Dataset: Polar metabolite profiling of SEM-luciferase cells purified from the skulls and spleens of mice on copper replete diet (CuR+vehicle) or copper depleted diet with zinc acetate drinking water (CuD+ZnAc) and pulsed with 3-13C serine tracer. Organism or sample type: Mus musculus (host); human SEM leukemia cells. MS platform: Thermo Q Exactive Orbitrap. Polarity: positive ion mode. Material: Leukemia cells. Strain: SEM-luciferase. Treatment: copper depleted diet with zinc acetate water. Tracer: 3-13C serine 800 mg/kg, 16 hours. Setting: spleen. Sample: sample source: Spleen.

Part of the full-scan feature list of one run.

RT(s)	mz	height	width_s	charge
510	342.087	1.1e6	17	-
513	393.083	1.6e6	15	1
513	291.059	1.1e6	9	-
513	301.041	9.2e5	8	-
514	102.127	3.9e6	8	-
514	375.022	2.4e6	9	1
514	416.045	1.7e6	9	1
514	551.039	1.5e6	8	1
514	294.073	1.3e6	13	1
514	224.073	8.7e5	13	-
514	293.066	6.6e5	19	-
515	160.060	8.8e6	6	1
515	148.053	1.6e6	6	-
515	346.004	1.4e6	18	-
515	247.087	1.2e6	15	-
516	293.088	3.4e8	16	1
516	154.074	1.8e7	11	-
516	102.054	9.3e6	5	1
516	132.065	2.4e6	11	-
516	149.057	1.2e6	10	-
516	508.077	7.4e5	10	1
517	148.060	2.5e8	11	1
517	130.049	4.9e7	13	1
517	84.044	9.4e6	10	1
517	104.107	6.8e6	7	-
517	136.063	4.5e6	11	-
517	171.076	2.4e6	13	1
517	689.067	6.6e5	7	1
518	507.044	6.6e6	13	1
518	440.056	1.5e6	14	1
518	153.070	8.3e5	11	-
520	76.039	1.7e6	14	-
520	490.062	7.5e5	13	-
521	315.056	1.2e8	13	1
521	491.069	2.2e7	13	1
521	513.048	3.4e6	14	1
521	100.112	1.9e6	52	-
521	645.070	1.2e6	8	1
521	651.075	1.1e6	11	1
521	148.067	1.1e6	10	-
522	629.093	7.5e6	10	1
522	337.035	7.5e6	13	1
522	462.094	4.4e6	9	1
522	331.031	3.6e6	13	1
522	106.049	1.9e6	8	-
522	88.112	1.1e6	23	-
522	711.006	9.1e5	11	1
523	110.057	2.3e6	16	-
523	713.039	1.4e6	9	1
523	372.052	7.0e5	10	-
524	139.122	8.1e6	10	1
524	353.007	1.2e6	14	-
524	530.089	8.4e5	10	-
525	216.060	5.2e6	13	1
525	331.040	2.1e6	15	1
528	315.067	7.2e7	24	1
529	410.051	1.3e6	15	1
530	238.040	8.1e5	15	-
531	144.065	2.5e6	11	1
531	88.039	2.3e6	13	-
531	171.185	1.0e6	423	-
531	263.080	8.1e5	14	-
531	206.053	7.2e5	17	-
532	184.073	2.6e7	51	-
532	134.044	1.5e7	11	1
532	176.102	1.0e7	14	-
532	162.075	7.8e6	13	1
532	139.055	4.5e6	11	-
532	477.052	1.1e6	23	1
532	180.086	8.2e5	23	-
532	116.034	7.6e5	11	-
533	399.122	1.9e6	15	1
533	221.000	1.7e6	22	-
533	113.070	6.3e5	14	-
534	159.076	8.3e6	14	1
534	347.001	1.2e6	13	1
536	459.048	2.0e6	15	-
536	185.076	1.5e6	49	-
536	177.105	7.4e5	14	-
537	102.127	2.5e6	18	-
537	345.993	1.8e6	16	-
538	419.059	2.8e6	18	1
538	527.018	2.3e6	15	1
538	530.021	1.1e6	15	1
538	437.067	9.6e5	26	-
538	317.042	7.5e5	15	-
539	505.039	3.8e7	16	1
539	508.040	1.6e7	16	1
539	454.093	9.8e5	18	1
539	306.063	6.4e5	15	-
540	262.043	8.0e5	30	-
541	230.061	1.7e6	30	1
544	390.968	2.8e6	13	1
544	457.278	1.1e6	358	1
544	552.991	9.0e5	14	1
546	354.995	5.0e7	14	1
546	358.990	1.8e7	14	1
546	394.961	1.5e6	13	1
546	173.020	1.2e6	14	-
546	708.982	1.1e6	9	1
546	712.977	1.0e6	9	1
547	376.974	3.4e6	15	1
547	380.970	1.3e6	13	1
548	721.474	1.2e6	190	-
548	321.040	6.8e5	15	-
554	349.999	3.5e6	14	1
554	198.036	1.3e6	36	-
554	489.085	9.5e5	12	1
555	722.477	7.0e5	174	-
557	349.001	1.3e6	14	-
557	325.029	6.2e5	14	-
561	166.070	2.5e7	15	1
561	102.127	1.1e7	141	1
561	74.096	8.1e6	153	-
561	130.159	7.5e6	161	1
561	176.055	4.8e6	25	1
561	175.071	3.0e6	23	1
561	363.037	1.5e6	22	1
561	104.070	8.8e5	125	-
561	335.044	7.2e5	21	-
561	174.997	6.5e5	25	-
562	647.424	6.7e6	125	1
562	428.011	5.7e6	15	1
562	449.993	6.6e5	12	1
563	255.003	8.4e5	23	-
566	192.049	3.7e6	18	1
566	608.054	2.9e6	14	1
566	365.087	2.8e6	21	1
566	360.097	2.0e6	24	1
566	402.066	1.5e6	10	-
566	428.059	1.1e6	14	1
566	407.021	1.1e6	10	-
566	204.085	1.0e6	15	-
566	446.069	8.4e5	13	-
566	251.081	7.9e5	10	-
566	224.073	7.1e5	24	-
566	630.037	6.2e5	14	1
567	210.059	4.6e6	16	1
567	365.050	4.1e6	22	-
567	233.022	1.7e6	16	1
567	174.039	9.2e5	20	-
567	348.054	8.7e5	20	1
567	112.039	8.7e5	50	-
567	278.078	8.4e5	25	-
567	321.079	6.2e5	9	-
571	319.050	6.8e5	31	-
575	249.039	1.2e6	16	-
576	124.086	1.3e6	71	-
578	349.038	3.2e6	13	1
578	444.354	1.9e6	317	-
578	137.045	1.7e6	15	1
578	231.093	6.1e5	21	-
579	371.017	6.9e5	13	1
581	164.008	1.7e6	22	-
581	231.007	1.6e6	13	1
582	142.026	9.4e6	21	1
582	283.036	6.9e5	14	-
583	104.107	8.0e6	38	1
596	263.080	9.3e5	36	1
596	142.947	7.3e5	28	-
611	324.045	8.3e5	13	1
612	447.042	1.7e6	13	1
612	342.087	1.2e6	35	-
612	347.042	7.5e5	62	-
621	88.112	4.3e6	129	1
626	252.987	1.3e6	20	1
626	231.007	1.1e6	14	-
627	181.008	7.8e5	19	-
629	404.987	1.5e6	17	-
629	584.055	9.1e5	12	1
638	507.970	1.1e7	14	1
638	529.936	2.5e6	19	1
638	570.965	2.1e6	19	1
638	422.013	6.9e5	20	-
638	588.975	6.8e5	19	1
642	348.054	1.6e6	17	1
642	391.025	6.2e5	17	-
643	428.011	1.1e6	16	1
661	74.096	6.7e6	12	-
663	258.102	1.0e6	5	-
671	367.075	1.1e6	328	-
676	74.096	7.1e6	7	-
682	123.040	1.1e6	18	1
682	195.024	7.8e5	12	1
683	164.066	1.5e6	15	1
689	203.148	6.4e5	22	1
690	74.096	6.3e6	7	-
691	428.059	1.4e6	19	1
691	410.051	6.6e5	21	1
702	384.058	6.7e5	16	1
709	484.946	1.1e6	15	1
709	501.972	7.3e5	15	1
709	547.938	6.9e5	16	1
716	383.003	2.1e6	15	1
716	361.024	2.1e6	17	1
716	378.048	9.8e5	17	1
720	243.959	9.5e5	19	1
724	188.175	1.8e6	208	-
725	176.139	8.4e5	51	-
734	402.066	1.2e6	16	1
